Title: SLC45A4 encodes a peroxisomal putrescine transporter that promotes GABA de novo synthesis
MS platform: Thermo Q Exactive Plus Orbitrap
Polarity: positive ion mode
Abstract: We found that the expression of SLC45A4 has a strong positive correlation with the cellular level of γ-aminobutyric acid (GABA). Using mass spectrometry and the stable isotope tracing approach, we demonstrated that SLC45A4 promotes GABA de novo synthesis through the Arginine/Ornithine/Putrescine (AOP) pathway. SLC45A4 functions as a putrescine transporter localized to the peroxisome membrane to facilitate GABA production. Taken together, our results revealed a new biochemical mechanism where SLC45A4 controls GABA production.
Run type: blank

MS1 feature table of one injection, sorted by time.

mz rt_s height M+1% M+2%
200.164 91 7.7e4 - -
115.095 91 6.9e4 - -
388.211 91 6.6e4 - -
140.126 91 6.0e4 - -
182.138 91 5.1e4 - -
264.180 91 7.7e4 - -
384.206 91 6.8e4 - -
149.117 91 6.0e4 - -
760.583 91 8.0e4 - -
706.536 91 7.2e4 - -
301.212 91 6.5e4 - -
81.045 91 5.6e4 - -
184.181 92 6.8e4 - -
288.030 92 5.0e4 - -
299.110 92 9.0e4 - -
220.971 92 5.4e4 - -
84.064 92 1.2e5 - -
244.190 92 9.5e4 - -
125.071 92 7.4e4 - -
186.148 92 7.0e4 - -
211.096 93 1.3e5 - -
252.180 93 8.2e4 - -
127.112 93 1.2e5 - -
145.122 93 1.1e5 - -
650.438 93 1.0e5 - -
124.076 93 7.3e4 - -
241.177 93 6.9e4 - -
219.195 94 9.1e4 - -
268.211 94 1.1e5 - -
200.184 94 6.2e4 - -
200.201 94 1.5e5 - -
210.042 94 6.5e4 - -
223.052 95 1.6e5 - -
166.048 95 1.5e5 - -
207.017 95 1.2e5 - -
503.084 95 6.0e4 - -
782.187 95 5.2e4 - -
341.012 95 1.8e5 - -
157.974 95 1.5e5 - -
194.997 95 1.5e5 - -
283.008 95 9.9e4 - -
219.174 95 9.1e4 - -
311.021 95 7.4e4 - -
165.112 95 6.0e4 - -
383.986 95 5.8e4 - -
250.024 95 5.5e4 - -
724.142 95 8.3e4 - -
208.081 95 8.2e4 - -
181.997 95 6.8e4 - -
326.998 96 1.5e5 - -
397.992 96 1.2e5 - -
169.002 96 1.0e5 - -
254.996 96 9.1e4 - -
382.014 96 7.9e4 - -
797.160 96 7.2e4 - -
556.962 96 7.0e4 - -
725.140 96 6.7e4 - -
366.013 96 1.5e5 - -
283.026 96 1.3e5 - -
350.035 96 8.5e4 - -
196.012 96 8.2e4 - -
115.076 96 5.9e4 - -
208.039 96 5.4e4 - -
265.051 96 1.6e5 - -
356.990 96 1.4e5 - -
365.995 96 1.0e5 - -
112.087 96 9.9e4 - -
327.032 96 9.0e4 - -
502.086 96 7.0e4 - -
123.040 96 6.4e4 - -
174.149 96 5.7e4 - -
266.035 97 1.4e5 - -
195.044 97 1.1e5 - -
267.048 97 9.4e4 - -
284.970 97 7.9e4 - -
309.024 97 7.2e4 - -
228.971 97 6.3e4 - -
315.963 97 6.3e4 - -
342.976 97 1.6e5 - -
318.504 97 1.4e5 - -
465.001 97 1.2e5 - -
398.975 97 1.1e5 - -
210.028 97 8.4e4 - -
438.968 97 7.4e4 - -
426.004 97 6.9e4 - -
457.959 97 1.7e5 - -
301.983 97 1.6e5 - -
240.002 97 1.5e5 - -
481.028 97 1.3e5 - -
283.993 97 1.1e5 - -
310.515 97 7.9e4 - -
246.045 97 6.2e4 - -
316.001 98 1.5e5 - -
384.011 98 8.5e4 - -
92.071 98 7.9e4 - -
359.015 98 1.4e5 - -
414.952 98 1.1e5 - -
241.973 98 9.4e4 - -
186.049 98 8.2e4 - -
157.083 98 8.0e4 - -
537.982 98 7.0e4 - -
298.986 98 6.9e4 - -
179.065 98 6.2e4 - -
144.032 98 6.0e4 - -
311.039 98 5.9e4 - -
112.979 98 1.3e5 - -
326.021 98 1.2e5 - -
156.138 98 1.1e5 - -
184.024 98 1.0e5 - -
184.061 98 9.5e4 - -
326.041 98 6.2e4 - -
441.981 99 1.3e5 - -
186.024 99 1.1e5 - -
500.023 99 1.0e5 - -
522.005 99 9.6e4 - -
224.001 99 9.3e4 - -
342.000 99 9.3e4 - -
395.968 99 9.1e4 - -
426.022 99 7.4e4 - -
116.986 99 6.4e4 - -
201.020 99 6.0e4 - -
84.045 99 5.0e4 - -
79.990 99 1.6e5 - -
354.941 99 1.1e5 - -
117.139 99 8.1e4 - -
264.976 99 6.2e4 - -
187.046 99 6.1e4 - -
142.123 99 5.8e4 - -
290.002 99 4.8e4 - -
177.007 99 1.6e5 - -
106.087 99 1.5e5 - -
296.957 99 8.3e4 - -
392.287 99 6.1e4 - -
146.165 100 1.3e5 - -
97.992 100 1.3e5 - -
474.974 100 9.7e4 - -
207.989 100 8.2e4 - -
125.028 100 6.7e4 - -
258.013 100 6.6e4 - -
361.183 100 5.7e4 - -
159.016 100 5.5e4 - -
242.046 100 1.8e5 - -
202.969 100 9.3e4 - -
324.987 100 8.8e4 - -
327.016 100 8.8e4 - -
436.944 100 6.6e4 - -
283.062 100 1.1e5 - -
115.087 100 1.1e5 - -
350.018 100 1.0e5 - -
261.130 100 8.3e4 - -
158.972 100 8.3e4 - -
80.989 100 8.1e4 - -
301.949 100 7.4e4 - -
168.922 100 7.1e4 - -
361.970 100 6.8e4 - -
324.003 100 6.0e4 - -
380.997 100 1.3e5 - -
516.001 100 9.8e4 - -
203.056 100 8.3e4 - -
189.052 100 8.0e4 - -
86.097 100 7.6e4 - -
256.973 100 6.3e4 - -
502.973 100 5.6e4 - -
202.027 101 1.6e5 - -
337.983 101 1.5e5 - -
113.071 101 8.4e4 - -
362.004 101 5.8e4 - -
281.164 101 5.3e4 - -
344.031 101 1.6e5 - -
100.087 101 1.4e5 - -
204.053 101 1.1e5 - -
216.028 101 5.7e4 - -
224.009 101 8.7e4 - -
326.041 101 5.6e4 - -
240.065 102 1.6e5 - -
377.006 102 1.5e5 - -
197.001 102 1.4e5 - -
259.060 102 1.2e5 - -
339.970 102 9.4e4 - -
224.088 102 8.7e4 - -
149.117 102 6.4e4 - -
178.123 102 6.3e4 - -
360.958 102 5.5e4 - -
228.072 102 1.2e5 - -
301.008 102 9.3e4 - -
215.977 102 9.0e4 - -
301.019 102 7.3e4 - -
201.072 102 8.5e4 - -
357.988 102 8.3e4 - -
215.223 102 7.4e4 - -
92.071 102 7.2e4 - -
237.028 103 7.9e4 - -
556.977 103 7.2e4 - -
361.029 103 6.7e4 - -
124.076 103 5.3e4 - -
182.138 103 5.3e4 - -
246.064 103 1.0e5 - -
225.022 103 1.8e5 - -
326.056 103 1.5e5 - -
245.067 103 7.7e4 - -
203.040 103 7.0e4 - -
84.045 103 5.7e4 - -
144.032 103 5.7e4 - -
332.990 104 1.2e5 - -
405.994 104 6.5e4 - -
96.045 104 6.3e4 - -
143.018 104 1.3e5 - -
194.117 104 5.9e4 - -
228.971 104 5.7e4 - -
342.960 104 4.9e4 - -
219.037 104 8.8e4 - -
123.040 104 6.2e4 - -
327.058 104 5.3e4 - -
300.201 104 5.2e4 - -
421.973 104 5.2e4 - -
301.949 104 5.2e4 - -
174.149 104 5.0e4 - -
458.996 105 1.0e5 - -
265.177 105 1.0e5 - -
323.991 105 8.4e4 - -
317.012 105 8.1e4 - -
243.879 105 7.8e4 - -
210.133 105 6.1e4 - -
244.190 105 5.7e4 - -
141.091 105 5.5e4 - -
166.048 105 1.4e5 - -
182.077 105 9.8e4 - -
141.051 105 8.8e4 - -
264.036 105 8.4e4 - -
125.107 105 5.3e4 - -
399.989 105 5.1e4 - -
129.127 105 5.1e4 - -
194.997 105 4.9e4 - -
383.010 105 1.7e5 - -
196.004 105 1.5e5 - -
182.992 105 6.5e4 - -
249.039 105 6.2e4 - -
174.112 105 5.6e4 - -
287.221 105 4.8e4 - -
202.019 106 1.3e5 - -
191.018 106 1.2e5 - -
181.981 106 1.1e5 - -
183.011 106 7.9e4 - -
129.052 106 7.7e4 - -
426.004 106 7.0e4 - -
284.046 106 6.8e4 - -
383.986 106 5.6e4 - -
216.071 106 5.1e4 - -
165.965 106 4.4e4 - -
103.956 106 1.1e5 - -
104.107 106 1.1e5 - -
247.053 106 6.3e4 - -
115.076 106 5.7e4 - -
115.095 106 5.5e4 - -
850.248 106 4.9e4 - -
355.012 106 6.3e4 - -
164.007 107 1.6e5 - -
207.993 107 6.4e4 - -
288.030 107 6.1e4 - -
124.097 107 5.1e4 - -
382.014 107 5.0e4 - -
250.941 107 1.2e5 - -
82.998 107 8.9e4 - -
172.028 107 5.5e4 - -
184.971 107 4.8e4 - -
313.986 107 4.4e4 - -
248.004 107 1.3e5 - -
180.995 107 1.2e5 - -
241.881 107 8.1e4 - -
280.954 108 1.1e5 - -
112.076 108 7.6e4 - -
172.133 108 6.1e4 - -
165.013 108 1.4e5 - -
237.945 108 6.4e4 - -
281.165 108 6.1e4 - -
181.105 108 5.6e4 - -
185.164 108 5.3e4 - -
193.122 108 5.0e4 - -
193.975 108 8.9e4 - -
298.986 108 5.4e4 - -
243.178 108 5.2e4 - -
210.133 108 4.6e4 - -
112.112 108 4.2e4 - -
378.960 109 7.3e4 - -
324.987 109 6.8e4 - -
192.138 109 5.8e4 - -
266.974 109 4.9e4 - -
349.040 109 9.9e4 - -
138.968 109 7.1e4 - -
89.060 109 4.3e4 - -
151.011 109 1.3e5 - -
302.973 109 7.4e4 - -
342.000 109 6.2e4 - -
311.021 109 5.3e4 - -
242.023 109 4.4e4 - -
389.015 109 9.9e4 - -
252.939 109 9.4e4 - -
210.196 109 5.7e4 - -
197.077 109 5.5e4 - -
237.911 110 1.2e5 - -
279.950 110 6.3e4 - -
162.969 110 7.7e4 - -
463.129 110 6.7e4 - -
173.128 110 6.2e4 - -
247.226 110 4.9e4 - -
313.985 110 3.9e4 - -
263.985 110 1.3e5 - -
362.982 110 8.5e4 - -
288.030 110 6.4e4 - -
324.845 110 6.2e4 - -
354.962 110 5.7e4 - -
315.963 110 3.9e4 - -
280.979 111 8.8e4 - -
154.134 111 5.1e4 - -
228.971 111 4.8e4 - -
101.060 111 4.5e4 - -
164.971 111 4.2e4 - -
111.056 111 4.4e4 - -
559.130 111 5.4e4 - -
156.150 111 5.1e4 - -
240.975 112 1.6e5 - -
148.097 112 7.0e4 - -
120.987 112 6.4e4 - -
115.095 112 5.7e4 - -
165.112 112 4.8e4 - -
283.008 112 7.4e4 - -
194.997 112 6.3e4 - -
339.034 112 6.6e4 - -
208.081 112 5.0e4 - -
172.133 112 4.9e4 - -
249.001 113 1.5e5 - -
277.952 113 6.7e4 - -
242.023 113 5.0e4 - -
164.017 113 5.4e4 - -
156.102 113 5.2e4 - -
169.169 113 4.9e4 - -
196.118 113 4.2e4 - -
99.092 113 9.5e4 - -
301.141 113 4.5e4 - -
158.117 113 4.0e4 - -
143.118 114 1.1e5 - -
166.048 114 1.1e5 - -
210.196 114 6.2e4 - -
300.201 114 6.0e4 - -
182.165 114 1.0e5 - -
177.148 114 8.0e4 - -
274.105 114 6.3e4 - -
179.035 114 6.2e4 - -
259.075 114 5.9e4 - -
124.097 114 5.2e4 - -
185.164 114 5.0e4 - -
557.173 114 5.0e4 - -
850.249 114 4.7e4 - -
264.976 114 4.2e4 - -
148.133 115 1.1e5 - -
170.129 115 4.7e4 - -
344.157 115 4.4e4 - -
165.138 115 4.2e4 - -
207.017 115 3.8e4 - -
220.971 115 8.9e4 - -
631.191 115 5.1e4 - -
311.021 115 4.6e4 - -
354.962 115 4.6e4 - -
851.250 115 4.5e4 - -
72.081 115 1.1e5 - -
207.043 115 4.9e4 - -
247.053 115 4.7e4 - -
324.003 115 4.3e4 - -
196.126 116 4.5e4 - -
98.097 116 6.5e4 - -
195.160 116 3.7e4 - -
150.027 116 5.0e4 - -
198.185 116 4.7e4 - -
705.210 116 4.3e4 - -
160.133 116 4.3e4 - -
248.090 117 3.3e4 - -
242.023 117 4.1e4 - -
166.048 118 8.9e4 - -
80.989 118 5.2e4 - -
287.220 118 5.0e4 - -
117.091 118 4.1e4 - -
181.105 118 4.0e4 - -
210.042 118 6.1e4 - -
502.973 118 4.2e4 - -
248.070 118 4.0e4 - -
536.164 119 3.6e4 - -
210.133 119 4.7e4 - -
202.144 119 4.3e4 - -
106.972 119 3.9e4 - -
232.169 120 3.8e4 - -
243.879 120 3.4e4 - -
463.146 120 3.9e4 - -
207.043 120 4.6e4 - -
150.112 120 4.2e4 - -
185.164 121 5.2e4 - -
267.047 121 3.7e4 - -
266.974 121 3.5e4 - -
138.128 121 4.1e4 - -
405.994 121 3.9e4 - -
273.189 121 3.4e4 - -
